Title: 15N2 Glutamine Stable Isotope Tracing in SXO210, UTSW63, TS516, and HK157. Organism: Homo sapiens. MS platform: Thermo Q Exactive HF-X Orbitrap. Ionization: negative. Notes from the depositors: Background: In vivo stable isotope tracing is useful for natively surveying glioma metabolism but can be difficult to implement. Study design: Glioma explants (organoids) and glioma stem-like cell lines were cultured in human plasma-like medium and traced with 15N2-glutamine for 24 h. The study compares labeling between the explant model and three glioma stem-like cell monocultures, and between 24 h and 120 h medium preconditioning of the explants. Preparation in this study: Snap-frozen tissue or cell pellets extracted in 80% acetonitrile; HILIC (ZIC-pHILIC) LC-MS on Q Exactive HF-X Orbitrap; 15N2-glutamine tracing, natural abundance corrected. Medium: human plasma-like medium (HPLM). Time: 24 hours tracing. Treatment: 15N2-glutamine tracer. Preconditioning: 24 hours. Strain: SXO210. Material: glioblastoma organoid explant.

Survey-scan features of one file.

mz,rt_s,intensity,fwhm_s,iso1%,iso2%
165.041,73,4.0e6,26,5,8
253.217,73,3.4e6,15,18,11
776.561,73,1.8e6,22,57,-
225.186,73,1.4e6,16,20,-
301.217,73,9.1e5,16,-,-
736.529,73,8.6e5,20,-,-
109.942,73,7.9e5,10,-,-
773.533,73,7.4e5,15,-,-
750.545,74,1.2e7,23,49,10
748.529,74,4.0e6,22,54,-
766.540,74,3.8e6,22,47,-
774.545,74,3.0e6,23,53,-
818.592,74,2.6e6,25,-,-
778.576,74,1.7e6,22,-,-
255.226,74,1.6e6,10,-,-
821.575,74,1.5e6,23,-,-
269.212,74,1.1e6,17,14,-
772.529,74,8.4e5,18,-,-
98.967,74,8.2e5,125,-,-
213.186,76,1.2e6,17,-,-
162.982,76,9.6e5,23,-,-
115.040,76,8.9e5,76,-,-
94.981,77,4.0e7,14,-,-
101.061,77,4.7e6,9,-,-
139.938,79,1.7e6,154,-,-
752.559,79,1.2e6,18,48,-
819.595,79,1.2e6,25,25,-
744.555,79,9.7e5,25,-,-
764.524,79,9.1e5,20,52,-
669.459,79,7.9e5,19,45,41
165.058,79,7.6e5,22,-,-
94.981,80,4.3e7,6,-,-
199.170,80,6.2e6,15,13,-
221.154,80,3.9e6,17,17,-
820.571,80,3.2e6,24,-,-
722.513,80,1.6e6,22,57,-
269.139,80,1.5e6,15,12,-
309.170,80,9.2e5,18,18,-
716.524,80,8.6e5,22,-,-
779.579,80,7.8e5,23,-,-
135.945,81,3.3e7,19,3,39
293.176,81,2.8e7,17,19,-
236.105,81,9.7e6,17,13,-
699.497,81,7.6e5,23,-,-
220.147,82,3.7e6,17,13,-
89.043,82,1.8e6,41,-,-
114.936,82,1.8e6,28,-,-
742.540,82,8.1e5,22,54,-
101.061,84,4.2e6,3,-,-
94.981,85,4.6e7,7,-,-
109.942,85,7.8e5,146,-,-
297.147,86,1.2e6,15,-,-
271.228,86,8.6e5,32,-,-
94.981,88,4.8e7,6,-,-
171.139,88,3.3e6,11,11,-
296.036,88,2.9e6,10,9,-
433.332,88,9.7e5,25,38,-
185.154,88,7.7e5,15,-,-
121.030,91,6.5e6,5,-,-
135.945,93,2.5e7,5,-,-
101.061,93,4.0e6,15,-,-
146.025,93,1.2e6,13,13,-
137.940,94,1.2e7,9,-,-
96.970,94,3.4e6,66,-,-
95.980,94,2.9e6,7,-,-
135.945,95,3.1e7,9,-,-
253.144,95,9.6e5,19,18,-
249.032,95,9.4e5,10,-,-
150.002,95,8.6e5,15,-,-
94.998,95,7.6e5,16,-,-
157.123,97,7.6e6,14,8,-
114.936,97,1.8e6,7,-,-
789.613,97,7.5e5,35,-,-
138.019,98,2.3e6,11,-,-
883.534,98,1.2e6,16,44,-
94.981,99,5.4e7,11,-,-
885.550,99,1.2e7,17,52,26
137.940,99,1.2e7,8,-,-
857.519,99,1.2e6,17,51,-
791.592,99,8.3e5,35,-,-
913.581,99,7.3e5,16,53,-
834.529,101,4.4e6,21,-,-
810.529,101,3.3e6,19,-,-
838.561,101,2.5e6,21,51,-
837.549,101,1.5e6,17,-,-
862.554,101,8.0e5,16,-,-
83.025,101,7.8e5,21,-,-
114.936,102,2.0e6,6,-,-
100.946,102,9.7e5,9,-,-
98.949,103,3.1e6,10,-,-
221.082,104,7.0e6,5,14,-
861.550,104,1.5e6,16,-,-
863.566,104,1.2e6,17,-,-
788.545,105,1.0e7,23,50,12
143.108,105,3.3e6,6,9,-
835.533,105,3.3e6,19,84,-
811.533,105,1.5e6,19,-,-
812.545,106,3.8e6,18,47,25
786.529,106,1.5e6,23,42,-
135.945,109,2.9e7,5,-,-
137.940,109,1.1e7,10,-,-
114.936,110,2.1e6,9,-,-
213.964,111,6.1e6,3,-,-
141.017,112,2.3e6,28,-,-
112.985,112,2.1e6,8,-,-
196.025,112,7.8e5,9,15,-
106.041,113,9.0e5,8,-,-
213.964,114,2.5e7,5,7,7
192.049,115,5.3e6,5,-,-
94.981,117,5.6e7,14,-,-
135.945,117,2.8e7,17,-,-
137.940,117,1.1e7,6,-,-
115.076,117,3.6e6,11,7,-
159.066,117,2.1e6,11,9,-
87.009,117,1.1e6,154,-,-
246.039,118,5.7e6,7,7,-
378.140,118,9.4e5,13,21,-
192.049,119,9.4e6,6,9,4
333.091,119,6.3e6,11,17,4
185.028,119,4.1e6,10,8,4
289.101,119,2.1e6,11,17,-
207.012,120,8.8e6,3,14,6
114.936,120,4.4e6,8,-,-
116.934,121,1.8e6,22,-,-
129.092,121,1.2e6,9,-,-
171.102,122,3.3e6,17,8,-
165.068,122,1.8e6,8,-,-
145.087,125,2.3e6,8,-,-
155.002,126,1.2e7,6,-,-
283.264,126,1.1e7,32,-,-
95.980,126,2.6e6,47,-,-
180.033,126,2.5e6,8,-,-
159.102,126,8.4e5,8,-,-
94.981,127,5.3e7,16,-,-
135.945,127,2.6e7,9,-,-
255.233,127,1.3e7,34,-,-
76.970,127,8.4e6,7,-,-
129.056,127,5.1e6,11,6,-
137.024,127,2.0e6,8,-,-
358.187,127,1.6e6,14,19,-
199.007,127,1.5e6,7,-,-
217.072,127,9.2e5,17,20,-
200.002,127,7.3e5,9,-,-
188.951,130,1.8e6,7,10,70
163.040,130,1.7e6,7,9,-
171.012,131,5.4e6,3,9,6
443.171,131,3.7e6,13,29,4
262.095,131,7.2e5,10,26,-
255.088,133,2.7e6,13,28,-
249.078,133,2.0e6,9,28,-
459.166,133,1.3e6,13,29,-
225.161,133,7.2e5,14,-,-
248.080,134,2.7e7,9,23,-
242.176,134,2.5e7,7,13,-
115.076,134,4.4e6,7,-,-
157.087,134,1.4e6,9,8,-
241.072,135,5.2e6,8,19,-
165.055,135,4.2e6,6,8,-
149.061,135,3.2e6,6,7,-
171.066,135,1.2e6,8,-,-
301.032,136,2.1e6,7,11,7
475.161,136,1.7e6,9,26,-
464.314,136,1.5e6,10,29,-
241.084,136,8.5e5,7,-,-
480.309,137,1.7e6,9,31,-
121.041,137,1.6e6,5,-,-
228.160,137,1.6e6,6,13,-
172.958,138,3.1e6,41,-,-
96.977,138,1.7e6,39,-,-
94.981,139,5.4e7,9,-,-
101.061,140,4.0e6,32,-,-
76.970,142,8.5e6,10,-,-
166.054,145,7.9e6,13,-,-
101.061,146,4.2e6,14,-,-
96.978,146,1.5e6,7,-,-
94.981,147,5.0e7,7,-,-
135.945,151,2.3e7,3,-,-
166.054,152,8.3e6,8,-,-
94.981,155,5.8e7,8,0,-
172.958,155,4.0e6,19,-,-
121.031,155,1.4e6,7,-,-
76.970,158,9.2e6,11,-,-
101.061,162,4.3e6,14,-,-
135.945,163,2.6e7,6,-,-
94.981,166,6.1e7,6,-,-
83.025,167,1.2e6,8,-,-
106.041,167,9.8e5,7,-,-
172.958,170,4.8e6,13,-,-
135.945,171,2.7e7,16,-,-
166.054,171,1.0e7,69,-,-
76.970,171,9.7e6,11,-,-
95.980,171,2.9e6,15,-,-
114.936,171,2.0e6,23,-,-
154.947,171,1.1e6,78,-,-
169.098,171,7.8e5,90,-,-
94.981,173,6.4e7,13,-,-
95.980,177,2.7e6,9,-,-
94.997,177,8.0e5,9,-,-
94.981,179,6.5e7,9,0,3
270.101,179,1.8e6,113,-,-
167.020,179,1.4e6,148,-,-
83.025,181,1.3e6,5,-,-
172.958,185,4.8e6,15,-,-
94.963,185,8.6e5,9,-,-
135.945,186,2.4e7,15,-,-
76.970,187,9.3e6,11,-,-
141.017,190,3.4e6,71,-,-
94.997,190,8.4e5,14,-,-
101.061,191,4.0e6,18,-,-
94.981,192,5.7e7,6,-,-
94.981,197,6.1e7,7,0,-
76.970,197,9.5e6,5,-,-
255.233,198,1.0e7,69,-,-
172.958,198,5.5e6,15,3,-
155.002,199,1.4e7,80,-,-
95.980,199,3.0e6,37,-,-
135.945,200,2.3e7,19,-,-
283.264,200,7.2e6,73,-,-
76.970,202,8.7e6,5,-,-
176.983,202,8.1e5,74,-,-
101.061,203,3.8e6,20,-,-
94.981,206,5.6e7,7,-,-
155.002,206,1.4e7,13,-,-
121.031,206,2.6e6,49,3,-
327.181,206,7.3e5,34,21,-
106.041,208,1.9e6,8,-,-
83.025,208,8.5e5,5,-,-
94.981,210,5.9e7,9,-,-
165.019,210,2.4e7,69,-,-
137.940,210,8.6e6,16,-,-
121.029,210,6.6e6,61,-,-
114.936,210,3.9e6,32,-,-
135.971,210,1.1e6,33,-,-
214.145,210,7.6e5,17,12,-
248.080,212,1.4e7,8,23,-
255.088,212,1.0e6,14,21,-
171.102,212,9.5e5,26,12,-
242.176,213,1.8e6,11,13,-
249.078,213,1.0e6,10,30,-
155.002,214,1.3e7,5,-,-
76.970,215,8.8e6,6,-,-
241.072,215,3.9e6,9,22,-
114.936,215,3.3e6,5,-,-
94.981,216,5.6e7,10,-,-
172.958,216,5.7e6,14,-,-
111.020,216,1.2e6,14,-,-
234.064,216,7.4e5,7,24,-
353.049,218,1.7e6,16,18,-
599.320,218,8.0e5,8,26,-
451.225,220,4.4e6,15,27,5
475.161,220,2.8e6,9,27,5
300.181,220,1.6e6,7,17,-
76.970,221,9.1e6,7,-,-
101.061,225,4.5e6,9,-,-
166.054,237,3.1e6,15,-,-
94.981,238,7.4e6,6,-,-
101.061,239,4.3e6,16,-,-
119.035,243,3.4e6,6,-,-
119.035,245,4.1e6,85,-,-
94.981,246,8.0e6,8,-,-
94.981,251,7.9e6,12,-,-
101.061,256,4.2e6,5,-,-
73.029,256,1.6e6,58,-,-
87.045,257,1.4e6,23,-,-
133.992,258,8.1e5,15,3,-
126.017,259,1.4e6,112,-,-
101.061,260,4.4e6,10,-,-
94.981,264,7.7e6,10,-,-
166.054,264,3.4e6,38,-,-
114.936,264,1.2e6,60,-,-
94.981,267,6.7e6,5,-,-
119.035,267,4.3e6,16,-,-
94.981,270,7.4e6,9,-,-
165.019,270,5.7e6,16,-,-
101.061,270,4.2e6,7,-,-
134.047,271,9.5e5,12,5,-
94.981,274,6.7e6,7,-,-
119.035,274,3.9e6,5,-,-
255.233,280,3.3e6,20,-,-
112.052,282,7.3e5,12,4,-
119.035,284,5.4e6,5,-,-
94.981,287,6.4e6,3,-,-
119.035,288,5.4e6,7,-,-
101.061,289,4.2e6,22,-,-
87.045,289,1.3e6,19,-,-
94.981,291,6.6e6,10,-,-
73.029,291,1.3e6,10,-,-
166.054,294,3.3e6,14,-,-
165.019,295,6.9e6,20,-,-
101.061,295,4.0e6,5,-,-
243.062,295,1.8e6,6,10,1
119.035,296,5.9e6,10,-,-
94.981,300,5.4e6,3,-,-
135.945,300,9.1e5,35,-,-
135.031,301,3.8e6,3,-,-
101.061,303,4.1e6,15,-,-
135.031,306,1.2e7,7,4,-
165.019,306,7.3e6,48,-,-
94.981,308,4.3e6,5,-,-
101.061,308,3.8e6,10,-,-
115.040,309,1.2e6,6,-,-
94.981,310,4.8e6,8,-,-
255.233,310,2.3e6,77,-,-
115.040,313,1.3e6,10,5,-
94.981,314,4.1e6,7,-,-
101.061,314,4.1e6,13,-,-
119.035,315,7.2e6,22,-,-
87.045,318,1.1e6,17,-,-
94.981,321,3.8e6,6,-,-
73.029,323,1.1e6,37,-,-
119.035,324,7.3e6,6,-,-
94.981,324,3.9e6,9,-,-
101.061,325,3.9e6,10,-,-
87.045,329,1.0e6,37,-,-
121.030,330,1.7e6,5,-,-
101.061,331,3.7e6,8,-,-
119.035,332,8.4e6,9,-,-
94.981,332,3.1e6,16,-,-
101.061,335,3.8e6,6,-,-
270.102,335,1.3e6,82,-,-
164.072,337,1.3e6,10,9,-
101.061,344,3.8e6,5,-,-
119.035,345,9.2e6,5,-,-
141.017,346,8.3e6,7,-,-
267.073,347,6.5e6,9,9,1
130.087,349,2.4e6,10,5,-
119.035,350,9.6e6,5,0,-
119.035,352,1.1e7,12,0,-
101.061,352,3.4e6,7,-,-
146.966,354,8.4e6,6,-,-
101.061,354,3.4e6,13,-,-
119.035,358,1.1e7,7,-,-
146.966,358,9.9e6,9,-,-
141.017,361,1.4e7,17,-,-
172.958,361,1.3e6,5,-,-
101.061,362,3.0e6,5,-,-
101.061,368,3.0e6,11,-,-
89.024,371,1.8e6,5,-,-
89.024,372,4.3e6,5,-,-
89.024,374,2.1e7,5,-,-
119.035,374,1.0e7,8,-,-
217.003,374,2.8e6,20,-,-
187.042,375,9.6e6,3,14,2
186.045,375,2.3e6,3,11,57
89.024,378,6.0e7,3,0,-
119.035,378,1.1e7,6,-,-
90.028,378,1.7e6,9,5,-
187.042,379,2.1e7,6,6,1
186.045,379,5.5e6,6,5,24
156.991,380,3.9e6,110,-,-
121.030,380,1.6e6,5,-,-
89.024,381,5.6e7,9,-,-
217.003,381,3.1e6,8,-,-
89.024,385,2.0e7,14,-,-
119.035,388,1.1e7,14,-,-
141.017,389,1.3e7,7,-,-
151.026,389,5.0e6,9,5,-
165.019,390,4.8e6,10,-,-
217.003,390,3.5e6,8,-,-
119.035,394,1.1e7,8,-,-
141.017,395,1.3e7,14,0,-
89.025,395,6.4e6,5,-,-
174.992,396,9.7e5,71,-,-
116.035,396,7.4e5,9,-,-
116.072,397,8.7e5,10,5,-
114.056,397,8.1e5,8,-,-
89.024,400,5.5e6,9,-,-
240.969,402,8.8e5,71,-,-
237.091,403,2.5e6,5,-,-
89.024,406,4.5e6,3,-,-
127.001,406,1.8e6,29,3,-
128.035,406,1.3e6,7,5,-
89.024,408,4.3e6,7,-,-
237.091,408,4.2e6,7,8,4
119.035,413,1.1e7,17,-,-
217.003,414,4.1e6,23,-,-
141.017,415,1.3e7,15,4,-
201.025,416,7.7e5,15,-,-
155.002,417,2.5e6,9,-,-
89.024,418,3.7e6,10,-,-
121.030,419,2.0e6,5,-,-
172.958,421,1.0e6,13,-,-
141.017,423,1.2e7,9,-,-
89.024,424,3.2e6,14,-,-
172.958,426,1.7e6,6,-,-
119.035,428,1.2e7,10,-,-
121.030,429,3.3e6,5,-,-
141.017,430,1.0e7,9,-,-
121.029,431,4.1e6,5,-,-
119.035,434,1.0e7,6,-,-
121.030,436,5.2e6,3,-,-
166.022,436,1.8e6,12,-,-
155.002,438,7.1e6,7,-,-
119.035,439,1.0e7,9,-,-
170.833,443,1.7e6,12,8,-
101.061,444,2.9e6,24,-,-
208.934,444,2.4e6,9,-,-
168.836,444,1.5e6,5,-,-
171.066,444,1.0e6,8,9,-
121.030,445,6.3e6,3,-,-
